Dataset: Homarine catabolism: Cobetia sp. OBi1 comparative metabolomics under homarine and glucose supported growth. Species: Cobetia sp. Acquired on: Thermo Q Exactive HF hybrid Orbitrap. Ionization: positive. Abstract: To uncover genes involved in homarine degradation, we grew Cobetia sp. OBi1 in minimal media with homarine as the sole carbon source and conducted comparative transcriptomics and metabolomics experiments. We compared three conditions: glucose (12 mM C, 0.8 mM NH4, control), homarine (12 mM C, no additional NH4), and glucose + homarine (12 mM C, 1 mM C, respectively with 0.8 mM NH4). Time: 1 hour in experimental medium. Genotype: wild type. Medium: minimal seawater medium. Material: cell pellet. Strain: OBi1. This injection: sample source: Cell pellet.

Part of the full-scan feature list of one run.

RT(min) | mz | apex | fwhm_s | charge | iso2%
6.96 | 164.137 | 8.3e3 | 10 | - | -
6.98 | 436.343 | 1.2e4 | 21 | - | -
6.98 | 145.097 | 1.0e4 | 50 | - | -
7.00 | 137.108 | 1.4e4 | 73 | - | -
7.00 | 92.071 | 1.2e4 | 35 | - | -
7.00 | 208.181 | 1.0e4 | 44 | - | -
7.00 | 204.117 | 9.1e3 | 9 | - | -
7.01 | 193.095 | 1.8e4 | 35 | - | -
7.01 | 150.027 | 1.4e4 | 54 | - | -
7.01 | 155.004 | 1.4e4 | 13 | - | -
7.01 | 291.273 | 1.1e4 | 11 | - | -
7.01 | 172.153 | 9.7e3 | 11 | - | -
7.03 | 175.102 | 4.0e4 | 13 | - | -
7.03 | 84.056 | 3.0e4 | 35 | - | -
7.03 | 148.112 | 1.3e4 | 75 | - | -
7.03 | 244.191 | 1.3e4 | 68 | - | -
7.03 | 181.997 | 1.2e4 | 70 | - | -
7.03 | 82.066 | 1.2e4 | 82 | - | -
7.03 | 181.097 | 1.1e4 | 23 | - | -
7.03 | 161.013 | 1.1e4 | 6 | - | -
7.03 | 121.076 | 9.3e3 | 27 | - | -
7.04 | 225.208 | 8.0e4 | 114 | - | -
7.04 | 113.048 | 4.1e4 | 20 | - | -
7.04 | 128.082 | 1.6e4 | 90 | - | -
7.04 | 124.076 | 1.6e4 | 82 | - | -
7.04 | 382.083 | 1.3e4 | 54 | - | -
7.04 | 220.134 | 1.3e4 | 72 | - | -
7.04 | 227.095 | 1.1e4 | 9 | - | -
7.04 | 141.047 | 9.9e3 | 7 | - | -
7.04 | 205.149 | 8.7e3 | 6 | - | -
7.06 | 223.096 | 5.7e4 | 66 | - | -
7.06 | 329.280 | 2.6e4 | 117 | - | -
7.06 | 94.041 | 1.5e4 | 60 | - | -
7.06 | 272.259 | 1.5e4 | 16 | - | -
7.06 | 211.069 | 1.4e4 | 17 | - | -
7.06 | 394.354 | 1.1e4 | 8 | - | -
7.06 | 180.057 | 1.1e4 | 9 | - | -
7.06 | 220.112 | 1.0e4 | 14 | - | -
7.06 | 170.104 | 1.0e4 | 16 | - | -
7.06 | 157.097 | 8.9e3 | 10 | - | -
